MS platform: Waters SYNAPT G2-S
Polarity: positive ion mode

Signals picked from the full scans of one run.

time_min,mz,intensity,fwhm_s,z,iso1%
8.40,315.087,5.4e2,5,-,-
8.40,237.132,5.1e2,9,-,-
8.42,384.150,1.9e3,5,1,22
8.42,223.118,1.3e3,5,-,-
8.42,244.140,9.4e2,8,-,-
8.42,237.134,6.2e2,7,-,-
8.42,198.036,5.7e2,5,-,-
8.43,145.049,1.4e3,8,-,-
8.43,761.218,8.7e2,22,-,-
8.43,376.196,7.8e2,6,-,-
8.45,686.200,1.4e3,75,1,43
8.45,473.175,1.3e3,6,-,-
8.45,543.129,1.3e3,11,-,-
8.45,347.071,1.2e3,8,-,-
8.45,338.144,1.2e3,37,-,-
8.45,325.113,1.0e3,15,1,19
8.45,134.045,8.7e2,8,-,-
8.45,156.065,8.4e2,35,-,-
8.45,329.061,8.1e2,6,-,-
8.45,343.062,8.0e2,6,-,-
8.45,127.039,8.0e2,8,-,-
8.45,138.055,7.2e2,48,-,-
8.45,310.173,6.6e2,6,-,-
8.45,222.080,6.5e2,5,-,-
8.45,397.052,5.6e2,5,-,-
8.45,295.103,5.4e2,8,-,-
8.45,285.071,4.9e2,9,-,-
8.47,527.157,1.3e3,16,1,29
8.47,355.073,1.0e3,4,-,-
8.47,240.087,8.9e2,3,-,-
8.47,140.034,8.4e2,5,-,-
8.47,323.159,7.5e2,6,-,-
8.47,687.199,7.0e2,36,1,50
8.47,131.045,5.7e2,4,-,-
8.47,256.092,5.6e2,4,-,-
8.47,258.145,5.0e2,13,-,-
8.47,122.024,4.8e2,5,-,-
8.48,832.239,1.9e3,44,-,-
8.48,430.169,1.4e3,5,-,-
8.48,195.113,1.2e3,6,-,-
8.48,163.060,7.3e2,21,-,-
8.48,232.141,6.4e2,9,-,-
8.48,584.266,5.8e2,9,-,-
8.48,416.177,5.2e2,4,-,-
8.48,168.102,4.7e2,9,-,-
8.48,218.102,4.6e2,4,-,-
8.48,227.140,4.6e2,16,-,-
8.50,296.161,6.0e2,7,-,-
8.50,100.039,5.7e2,5,-,-
8.50,272.113,5.3e2,4,-,-
8.50,281.111,5.3e2,7,-,-
8.52,491.079,8.5e2,11,-,-
8.52,292.138,6.2e2,6,-,-
8.52,426.222,5.7e2,5,-,-
8.52,475.106,4.9e2,15,-,-
8.52,625.294,4.8e2,17,-,-
8.52,187.144,4.5e2,14,-,-
8.54,304.151,1.5e3,5,-,-
8.54,114.066,1.1e3,13,-,-
8.54,126.091,5.3e2,4,-,-
8.54,129.018,5.2e2,6,-,-
8.55,144.065,1.7e3,5,-,-
8.55,330.118,1.3e3,13,1,17
8.55,320.170,9.6e2,5,-,-
8.55,329.145,9.3e2,6,-,-
8.55,162.076,8.8e2,12,-,-
8.55,184.108,7.2e2,10,-,-
8.55,813.374,7.1e2,3,-,-
8.55,233.113,5.4e2,9,-,-
8.55,263.160,5.2e2,13,-,-
8.55,298.100,4.5e2,12,-,-
8.57,183.065,2.4e3,7,-,-
8.57,376.122,1.2e3,7,-,-
8.57,330.080,8.8e2,4,-,-
8.57,154.050,8.8e2,4,-,-
8.57,397.051,7.7e2,6,-,-
8.57,124.087,5.2e2,17,-,-
8.59,165.054,2.3e3,6,-,-
8.59,313.139,2.1e3,9,1,21
8.59,473.177,2.0e3,7,1,44
8.59,137.060,1.2e3,14,-,-
8.59,245.149,1.0e3,14,-,-
8.59,313.114,6.8e2,6,-,-
8.59,655.274,5.1e2,5,1,29
8.59,381.078,4.4e2,6,-,-
8.59,494.149,4.4e2,10,-,-
8.60,329.047,1.2e3,8,-,-
8.60,205.053,8.3e2,7,-,-
8.60,370.135,8.1e2,14,-,-
8.60,623.122,7.9e2,6,-,-
8.60,222.080,6.6e2,5,-,-
8.63,348.069,2.2e3,6,-,-
8.63,232.117,1.1e3,7,-,-
8.63,136.062,1.0e3,8,-,-
8.63,749.282,9.9e2,5,-,-
8.63,457.109,8.0e2,4,-,-
8.63,112.076,5.6e2,4,-,-
8.65,472.191,1.8e3,7,1,21
8.65,834.237,1.2e3,28,1,52
8.65,296.157,6.5e2,15,-,-
8.65,204.086,6.0e2,17,-,-
8.65,224.092,5.5e2,10,-,-
8.65,687.194,5.0e2,4,-,-
8.65,255.100,4.8e2,10,-,-
8.65,483.243,4.4e2,5,-,-
8.67,375.052,2.2e3,6,1,16
8.67,252.072,1.9e3,5,-,-
8.67,141.018,1.9e3,6,-,-
8.67,353.070,9.4e2,6,-,-
8.67,259.165,4.7e2,21,-,-
8.68,159.077,1.6e3,14,-,-
8.68,279.154,1.4e3,16,-,-
8.68,315.129,8.4e2,6,-,-
8.68,227.065,6.5e2,9,-,-
8.68,286.139,5.2e2,21,-,-
8.70,212.055,1.9e3,4,-,-
8.70,320.034,9.2e2,6,-,-
8.70,130.050,9.1e2,13,-,-
8.70,235.022,6.4e2,4,-,-
8.70,255.106,4.9e2,19,-,-
8.70,336.008,4.6e2,9,-,-
8.72,177.033,8.4e2,3,-,-
8.74,226.071,2.0e3,4,-,-
8.74,342.118,1.3e3,13,-,-
8.74,215.139,1.1e3,6,-,-
8.74,228.098,1.0e3,17,-,-
8.74,356.133,8.3e2,6,-,-
8.74,246.097,7.8e2,12,-,-
8.74,292.102,7.5e2,9,-,-
8.74,198.076,5.6e2,8,-,-
8.74,219.098,5.1e2,15,-,-
8.75,237.160,6.6e2,12,-,-
8.75,284.160,5.0e2,8,-,-
8.75,353.169,4.9e2,6,-,-
8.75,198.087,4.8e2,13,-,-
8.77,280.101,7.4e2,8,-,-
8.77,242.102,5.7e2,16,-,-
8.77,368.182,4.9e2,14,-,-
8.79,298.100,5.3e2,7,-,-
8.79,396.212,5.2e2,6,-,-
8.80,319.149,1.0e3,5,-,-
8.80,527.198,6.7e2,7,1,39
8.80,208.060,6.7e2,9,-,-
8.80,243.134,4.9e2,14,-,-
8.80,162.055,4.7e2,7,-,-
8.82,384.091,1.4e3,9,1,25
8.82,365.104,5.7e2,20,-,-
8.82,255.101,5.4e2,6,-,-
8.82,241.082,4.8e2,7,-,-
8.84,212.092,7.2e2,11,-,-
8.84,687.196,6.1e2,13,-,-
8.84,379.181,4.4e2,21,-,-
8.86,231.097,1.5e3,5,-,-
8.86,533.217,7.1e2,4,-,-
8.87,254.150,1.4e3,11,-,-
8.87,217.082,1.2e3,6,-,-
8.87,514.081,1.1e3,7,-,-
8.87,262.102,8.0e2,6,-,-
8.87,362.368,7.6e2,12,-,-
8.87,270.063,7.1e2,11,-,-
8.87,235.092,6.8e2,7,-,-
8.87,260.075,6.5e2,11,-,-
8.87,244.093,5.1e2,11,-,-
8.90,745.197,1.5e3,7,1,24
8.90,342.139,1.1e3,6,-,-
8.90,122.027,9.6e2,8,-,-
8.90,195.026,9.3e2,8,-,-
8.90,289.151,8.1e2,11,-,-
8.90,324.128,6.6e2,5,-,-
8.90,228.171,6.5e2,9,-,-
8.90,543.238,6.4e2,13,-,-
8.90,173.055,5.5e2,7,-,-
8.90,238.155,5.5e2,11,-,-
8.90,120.011,5.3e2,13,-,-
8.90,273.145,5.3e2,12,-,-
8.90,553.261,4.8e2,14,-,-
8.92,133.097,2.3e3,11,-,-
8.92,254.076,1.7e3,7,1,12
8.92,253.093,1.5e3,9,-,-
8.92,115.087,1.3e3,10,-,-
8.92,156.076,8.6e2,6,-,-
8.92,225.123,8.6e2,12,-,-
8.92,504.191,8.3e2,9,-,-
8.92,213.048,7.7e2,5,-,-
8.92,610.282,7.6e2,15,1,35
8.92,110.071,5.5e2,7,-,-
8.92,258.108,5.0e2,17,-,-
8.92,451.165,4.7e2,13,-,-
8.94,343.123,2.3e3,17,1,16
8.94,158.092,2.1e3,9,-,-
8.94,295.149,1.6e3,13,1,19
8.94,130.086,1.2e3,28,-,-
8.94,505.176,6.3e2,19,1,35
8.94,375.222,4.4e2,21,-,-
8.95,291.155,2.2e3,19,-,-
8.95,145.049,2.2e3,19,-,-
8.95,248.112,2.1e3,10,-,-
8.95,487.164,1.4e3,18,-,-
8.95,127.039,1.1e3,12,-,-
8.95,256.092,8.0e2,6,-,-
